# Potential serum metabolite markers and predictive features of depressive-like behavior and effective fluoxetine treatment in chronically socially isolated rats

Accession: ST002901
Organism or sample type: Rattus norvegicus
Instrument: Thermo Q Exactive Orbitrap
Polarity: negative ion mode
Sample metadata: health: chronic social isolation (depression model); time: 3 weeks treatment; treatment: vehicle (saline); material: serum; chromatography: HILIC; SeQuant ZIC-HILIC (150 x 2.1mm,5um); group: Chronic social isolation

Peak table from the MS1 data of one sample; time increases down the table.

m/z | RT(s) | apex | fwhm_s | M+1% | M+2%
126.0322 | 996 | 2.1e4 | 477 | - | -
233.0602 | 996 | 7.7e3 | 17 | - | -
189.1252 | 1000 | 1.9e5 | 13 | - | -
236.0655 | 1000 | 9.2e4 | 13 | - | -
253.0557 | 1000 | 7.8e4 | 13 | - | -
314.0080 | 1000 | 3.1e4 | 13 | - | -
86.0002 | 1003 | 1.4e5 | 27 | - | -
118.0173 | 1003 | 8.6e3 | 73 | - | -
132.8691 | 1006 | 4.0e5 | 13 | - | -
174.0028 | 1006 | 2.8e5 | 23 | - | -
134.8662 | 1006 | 2.6e5 | 13 | - | -
128.9343 | 1006 | 2.4e5 | 36 | - | -
118.9054 | 1006 | 1.8e5 | 33 | - | -
178.9211 | 1006 | 5.2e4 | 13 | - | -
187.8617 | 1006 | 2.5e4 | 10 | - | -
162.8950 | 1006 | 2.1e4 | 20 | - | -
138.8614 | 1006 | 1.6e4 | 17 | - | -
335.1573 | 1006 | 1.2e4 | 30 | - | -
116.0447 | 1006 | 7.7e3 | 83 | - | -
129.0570 | 1010 | 3.4e5 | 57 | - | -
89.0477 | 1010 | 6.0e4 | 23 | - | -
219.1354 | 1010 | 4.3e4 | 13 | - | -
114.9912 | 1010 | 1.9e4 | 284 | - | -
142.9829 | 1010 | 9.9e3 | 86 | - | -
136.0527 | 1010 | 7.0e3 | 30 | - | -
225.0998 | 1013 | 2.1e5 | 13 | - | -
289.0490 | 1013 | 1.1e4 | 23 | - | -
78.9594 | 1013 | 8.8e3 | 165 | - | -
166.0447 | 1013 | 8.2e3 | 30 | - | -
126.9372 | 1016 | 3.7e5 | 50 | - | -
291.0285 | 1016 | 2.0e5 | 17 | - | -
135.0311 | 1016 | 1.6e5 | 23 | 4 | -
129.9770 | 1016 | 1.4e5 | 20 | - | -
213.0862 | 1016 | 1.2e5 | 13 | - | -
391.1284 | 1016 | 9.5e4 | 13 | - | -
332.0317 | 1016 | 8.3e4 | 13 | - | -
172.9587 | 1016 | 7.6e4 | 20 | - | -
293.1757 | 1016 | 6.7e4 | 106 | 23 | -
280.9996 | 1016 | 4.7e4 | 13 | - | -
154.9485 | 1016 | 4.0e4 | 17 | - | -
218.9637 | 1016 | 3.7e4 | 17 | - | -
149.0465 | 1016 | 3.6e4 | 86 | - | -
230.0760 | 1016 | 3.5e4 | 13 | - | -
129.0206 | 1016 | 3.0e4 | 33 | - | -
104.9550 | 1016 | 2.5e4 | 195 | - | -
281.0730 | 1016 | 2.4e4 | 13 | - | -
203.0576 | 1016 | 2.4e4 | 13 | - | -
257.1118 | 1016 | 2.0e4 | 17 | - | -
148.9922 | 1016 | 2.0e4 | 83 | - | -
277.1402 | 1016 | 1.9e4 | 13 | - | -
275.0561 | 1016 | 1.7e4 | 13 | - | -
270.9706 | 1016 | 1.7e4 | 17 | - | -
293.0290 | 1016 | 1.3e4 | 13 | - | -
335.0547 | 1016 | 1.3e4 | 17 | - | -
349.0603 | 1016 | 1.2e4 | 17 | - | -
171.0672 | 1016 | 1.1e4 | 33 | - | -
289.0331 | 1016 | 1.1e4 | 13 | - | -
221.1551 | 1016 | 9.6e3 | 43 | - | -
236.1056 | 1016 | 9.6e3 | 40 | - | -
121.0056 | 1016 | 9.5e3 | 139 | - | -
154.9972 | 1016 | 8.1e3 | 43 | - | -
141.0569 | 1016 | 7.9e3 | 73 | - | -
158.0469 | 1016 | 7.1e3 | 96 | - | -
89.0464 | 1020 | 4.2e4 | 10 | - | -
459.1157 | 1020 | 3.4e4 | 13 | - | -
359.0160 | 1020 | 1.9e4 | 17 | - | -
230.9971 | 1020 | 1.7e4 | 50 | - | -
208.9351 | 1020 | 1.5e4 | 20 | - | -
196.9212 | 1020 | 9.7e3 | 36 | - | -
214.0338 | 1020 | 9.2e3 | 43 | - | -
338.1973 | 1020 | 9.1e3 | 70 | - | -
164.0364 | 1020 | 7.7e3 | 235 | - | -
89.0025 | 1023 | 5.7e4 | 47 | - | -
211.9140 | 1023 | 3.5e4 | 132 | - | -
187.0087 | 1023 | 2.0e4 | 37 | - | -
148.9713 | 1023 | 1.3e4 | 20 | - | -
101.9820 | 1023 | 1.2e4 | 46 | - | -
267.0720 | 1023 | 1.1e4 | 46 | - | -
139.0161 | 1023 | 7.4e3 | 93 | - | -
235.9538 | 1023 | 7.4e3 | 86 | - | -
73.9707 | 1026 | 1.0e5 | 205 | - | -
262.9895 | 1026 | 2.6e4 | 33 | - | -
243.9680 | 1026 | 1.5e4 | 178 | - | -
175.0062 | 1026 | 1.3e4 | 50 | - | -
158.0161 | 1026 | 1.1e4 | 152 | - | -
61.9882 | 1030 | 4.6e5 | 20 | - | -
239.1152 | 1030 | 2.1e5 | 13 | - | -
159.0308 | 1030 | 9.9e3 | 93 | - | -
174.0569 | 1030 | 7.2e3 | 37 | - | -
101.0254 | 1033 | 2.8e5 | 13 | - | -
86.0002 | 1033 | 1.6e5 | 79 | - | -
202.1203 | 1033 | 5.7e4 | 13 | - | -
213.9111 | 1033 | 2.7e4 | 53 | - | -
77.0156 | 1033 | 1.4e4 | 20 | - | -
112.0417 | 1033 | 1.1e4 | 480 | - | -
186.9236 | 1033 | 8.9e3 | 63 | - | -
185.0827 | 1033 | 7.8e3 | 169 | - | -
182.9222 | 1033 | 7.0e3 | 93 | - | -
131.0837 | 1036 | 3.7e5 | 13 | 6 | -
102.9579 | 1036 | 7.3e4 | 198 | - | -
